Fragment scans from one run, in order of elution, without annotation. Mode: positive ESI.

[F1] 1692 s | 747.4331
183.9973 100
184.9785 12
663.2660 15
685.2029 7
686.5292 4
687.4685 6
688.2606 6
704.3496 6
729.5774 8
730.6073 19

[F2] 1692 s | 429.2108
98.9843 50
149.0446 2
208.9530 26
317.0850 8
318.9224 4
341.0179 4
359.0281 7
370.9635 2
371.9579 1
429.2100 100

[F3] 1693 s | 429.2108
208.8452 11
317.0987 8
318.8733 100
319.9305 2
340.9851 13
369.1205 1
370.9641 3
401.9705 2
411.3151 3
412.2069 1

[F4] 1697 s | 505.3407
379.1595 11
419.8851 20
431.2069 11
444.4170 16
461.7976 27
475.0600 14
487.3249 100
488.2336 71
489.4223 16
496.8596 50

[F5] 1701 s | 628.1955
341.1937 59
342.3752 89
467.5025 46
469.4352 50
504.5298 62
543.0733 100
568.3210 72
571.1113 46
586.2476 77
610.2565 89

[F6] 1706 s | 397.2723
271.2878 9
285.1845 9
318.9334 9
321.0675 13
323.2193 100
337.1368 10
338.0489 9
366.7257 12
379.3018 55
380.2279 25

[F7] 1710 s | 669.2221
311.2534 9
369.1508 11
578.2069 10
584.0698 7
608.9411 15
610.2012 10
611.1615 8
613.2668 100
625.7575 9
651.4910 8

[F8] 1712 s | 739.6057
381.2076 12
399.3065 100
604.2568 10
641.4468 40
665.5759 88
679.4580 10
680.3984 14
681.4025 21
696.5079 17
721.5621 61

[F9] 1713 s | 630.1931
341.4128 100
343.2377 43
345.4229 76
374.9961 49
396.1139 48
544.9776 87
573.0738 70
600.6911 68
612.9890 84
627.9271 70

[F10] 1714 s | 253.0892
193.0200 24
195.1120 28
197.1385 9
207.1471 16
209.0425 10
211.0695 61
217.2488 8
225.1849 10
235.2016 100
250.2293 8

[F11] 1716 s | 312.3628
294.2288 1
312.3624 100

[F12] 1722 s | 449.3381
337.2600 12
351.1384 18
364.1311 11
365.0797 17
389.2823 44
393.1560 12
405.3291 10
431.3618 100
432.2621 22
433.0572 12

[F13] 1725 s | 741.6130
643.6172 30
680.5664 32
681.4612 75
682.5499 100
683.5660 29
698.4199 25
711.1755 32
723.5171 77
724.4843 54
732.3037 35

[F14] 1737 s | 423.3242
349.4343 11
363.2458 25
365.1530 11
367.2588 51
381.2712 12
382.2919 31
387.3351 20
405.2823 100
406.2423 59
414.7417 40

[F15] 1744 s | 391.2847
113.0346 58
141.0531 7
148.9365 75
166.9567 13
233.0428 18
251.1097 6
261.0511 83
279.0856 100
289.0073 9
373.2427 4

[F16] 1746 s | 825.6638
184.0595 5
423.3353 52
424.3238 100
425.2922 45
618.6844 4
640.5894 5
740.5369 6
766.6515 35
807.6975 14
808.6320 8

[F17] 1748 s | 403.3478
254.2320 4
272.2181 5
343.3258 5
357.3802 5
365.3122 6
366.3016 18
367.3260 70
383.3224 5
384.3408 41
385.3537 100

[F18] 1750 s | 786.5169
183.9623 100
184.9161 6
504.4604 7
522.3575 6
601.5627 8
714.4805 5
727.6499 15
730.5343 5
768.5615 23
778.5435 6

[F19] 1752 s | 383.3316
215.0098 9
245.1632 9
247.1484 10
317.3771 7
323.2575 55
340.9405 11
356.3817 9
365.3208 25
366.2632 14
383.3318 100

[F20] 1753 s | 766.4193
124.9996 5
133.0867 4
146.9822 14
184.0731 100
247.2043 5
327.1756 14
328.1761 14
668.4700 22
707.5809 5
725.5909 13

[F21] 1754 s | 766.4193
482.2061 13
548.2506 43
625.5758 13
667.9158 13
668.6284 75
706.4712 17
707.5566 100
708.6074 20
748.6521 30
749.5988 58

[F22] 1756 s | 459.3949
255.2341 8
327.2711 11
361.2622 8
371.3028 20
398.3652 9
399.2237 33
401.1491 17
403.2432 100
441.3232 85
442.3425 45

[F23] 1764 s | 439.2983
285.3408 11
325.0234 12
327.2719 11
351.1180 12
379.2205 8
383.0911 11
397.2744 6
421.3164 100
422.2974 33
430.7214 12

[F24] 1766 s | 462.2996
120.9821 10
121.9774 3
137.0010 38
138.9928 13
148.9881 2
162.0088 91
163.0040 25
178.0275 100
179.0351 53
179.9953 2

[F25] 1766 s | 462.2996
120.9498 2
121.9614 1
136.8896 19
161.9169 34
162.9405 2
177.9425 100
178.9545 11
421.2490 5
444.2616 7
445.2288 3

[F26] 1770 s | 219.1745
131.0430 6
145.1276 39
148.9856 6
159.1656 7
161.0815 11
163.0485 46
177.1105 13
191.2434 8
201.0630 100
201.9376 9

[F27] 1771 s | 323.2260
99.0066 15
209.0803 18
211.0851 26
227.1550 13
263.1585 20
277.2183 42
280.0450 17
281.1306 23
305.1506 100
306.2386 26

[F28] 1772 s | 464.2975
122.9803 10
138.9991 39
140.9910 12
162.0088 5
164.0069 94
165.0021 24
178.0276 6
180.0257 100
181.0335 52
407.2508 6

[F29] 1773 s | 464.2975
138.9189 16
163.9551 33
179.0250 6
179.9813 100
180.9758 13
405.3155 5
407.2739 7
408.3532 11
446.4102 14
447.2911 7

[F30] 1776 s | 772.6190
184.0533 22
309.1896 4
341.2276 4
385.4103 3
503.3914 5
667.5165 4
713.5411 5
729.5808 3
754.6050 4
755.5958 100

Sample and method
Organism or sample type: Homo sapiens
Mass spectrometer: LTQ Orbitrap Velos
Extract: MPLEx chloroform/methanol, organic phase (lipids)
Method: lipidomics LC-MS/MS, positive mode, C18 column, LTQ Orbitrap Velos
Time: 36 h
Material: cultured lung cells, lipid extract
Treatment: mock infection
Strain: Calu-3
Title: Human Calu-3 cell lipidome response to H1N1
